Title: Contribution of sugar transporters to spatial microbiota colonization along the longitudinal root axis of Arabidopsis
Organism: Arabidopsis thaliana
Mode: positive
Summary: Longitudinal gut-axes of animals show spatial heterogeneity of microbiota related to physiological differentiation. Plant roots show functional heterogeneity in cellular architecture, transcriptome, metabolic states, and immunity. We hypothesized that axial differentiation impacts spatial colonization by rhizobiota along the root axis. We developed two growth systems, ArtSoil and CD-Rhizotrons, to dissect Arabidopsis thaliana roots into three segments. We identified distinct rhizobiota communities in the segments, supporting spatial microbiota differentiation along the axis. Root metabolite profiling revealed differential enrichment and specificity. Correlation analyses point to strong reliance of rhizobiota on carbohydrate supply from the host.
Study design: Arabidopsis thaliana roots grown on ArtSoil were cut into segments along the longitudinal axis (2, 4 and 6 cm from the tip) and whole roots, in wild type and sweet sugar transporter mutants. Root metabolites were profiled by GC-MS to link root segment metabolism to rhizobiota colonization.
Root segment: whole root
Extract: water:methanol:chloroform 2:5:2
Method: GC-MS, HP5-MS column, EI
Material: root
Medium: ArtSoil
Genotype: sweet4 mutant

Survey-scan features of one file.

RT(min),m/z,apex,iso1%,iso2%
16.09,234.0,2.3e3,-,-
16.09,273.1,9.1e3,-,-
16.09,334.1,5.0e3,-,-
16.09,105.0,4.3e3,-,-
16.09,255.0,3.4e3,-,-
16.09,453.1,2.8e3,39,-
16.10,306.1,1.0e4,-,-
16.10,119.0,8.4e3,17,-
16.10,291.1,7.2e3,-,-
16.10,345.1,6.8e3,-,-
16.10,104.0,6.6e3,-,-
16.10,293.1,3.2e3,-,-
16.10,106.0,2.8e3,-,-
16.10,113.0,2.8e3,-,-
16.10,246.1,2.3e3,-,-
16.10,265.0,2.1e3,-,-
16.10,133.0,2.0e4,-,-
16.10,249.1,1.4e4,-,-
16.10,157.0,1.3e4,-,-
16.10,233.1,7.3e3,-,-
16.10,91.0,5.7e3,-,-
16.10,72.1,5.5e3,-,-
16.10,333.1,4.4e3,-,-
16.10,247.0,4.4e3,-,-
16.10,287.0,4.1e3,26,-
16.10,222.0,3.0e3,-,-
16.10,135.0,2.9e3,-,-
16.10,318.1,2.5e3,-,-
16.10,223.0,2.1e3,-,-
16.10,331.1,1.6e4,-,-
16.10,229.1,1.3e4,-,-
16.10,221.1,1.1e4,-,-
16.10,143.0,1.1e4,-,-
16.10,203.1,8.0e3,-,-
16.10,230.1,5.7e3,-,-
16.10,89.0,4.5e3,-,-
16.10,145.0,4.5e3,-,-
16.10,209.0,3.3e3,-,-
16.10,241.1,3.3e3,-,-
16.10,317.1,3.1e3,-,-
16.10,81.0,2.5e3,-,-
16.10,183.0,2.4e3,-,-
16.10,227.0,2.2e3,-,-
16.11,305.1,1.8e4,-,-
16.11,231.1,1.2e4,-,-
16.11,220.1,1.1e4,-,-
16.11,332.1,8.5e3,-,-
16.11,163.0,8.1e3,20,22
16.11,155.0,4.5e3,-,-
16.11,451.2,3.9e3,45,-
16.11,177.0,3.3e3,-,-
16.11,251.0,2.4e3,-,-
16.11,377.1,2.3e3,-,-
16.11,83.0,2.1e3,-,-
16.14,289.1,2.8e3,-,-
16.15,288.0,2.2e3,-,-
16.24,382.1,6.2e3,-,-
16.24,157.0,4.0e3,-,-
16.24,441.2,1.7e4,37,22
16.24,205.1,1.6e4,-,-
16.24,456.2,1.4e4,42,23
16.24,143.0,7.8e3,17,-
16.24,189.0,7.4e3,-,-
16.24,190.1,6.4e3,-,-
16.24,130.0,6.4e3,-,-
16.24,206.1,6.1e3,-,-
16.24,177.0,5.3e3,18,17
16.24,419.2,5.3e3,44,19
16.24,161.0,4.6e3,-,-
16.24,203.1,4.3e3,-,-
16.24,317.1,3.8e3,-,-
16.24,215.1,3.6e3,-,-
16.24,135.0,3.5e3,-,-
16.24,383.1,3.1e3,-,-
16.24,150.0,2.9e3,-,-
16.24,344.1,2.6e3,-,-
16.24,116.0,2.3e3,-,-
16.24,393.2,1.5e4,42,22
16.24,293.1,1.3e4,28,24
16.24,507.3,1.2e4,49,29
16.24,368.2,1.1e4,-,-
16.24,369.1,6.6e3,27,8
16.24,343.1,6.4e3,-,-
16.24,243.1,6.3e3,-,-
16.24,230.1,5.6e3,-,-
16.24,231.1,5.0e3,-,-
16.24,175.0,3.1e3,-,-
16.24,245.0,2.8e3,-,-
16.24,277.1,2.5e3,-,-
16.24,331.1,2.5e3,-,-
16.24,345.1,2.4e3,35,-
16.24,417.1,2.4e3,-,-
16.24,145.0,2.4e3,-,-
16.24,392.1,2.3e3,-,-
16.24,81.0,2.2e3,-,-
16.24,406.1,2.1e3,-,-
16.25,207.0,1.1e4,22,14
16.25,327.0,2.5e3,-,-
16.26,281.0,1.3e4,-,-
16.26,282.0,4.6e3,-,-
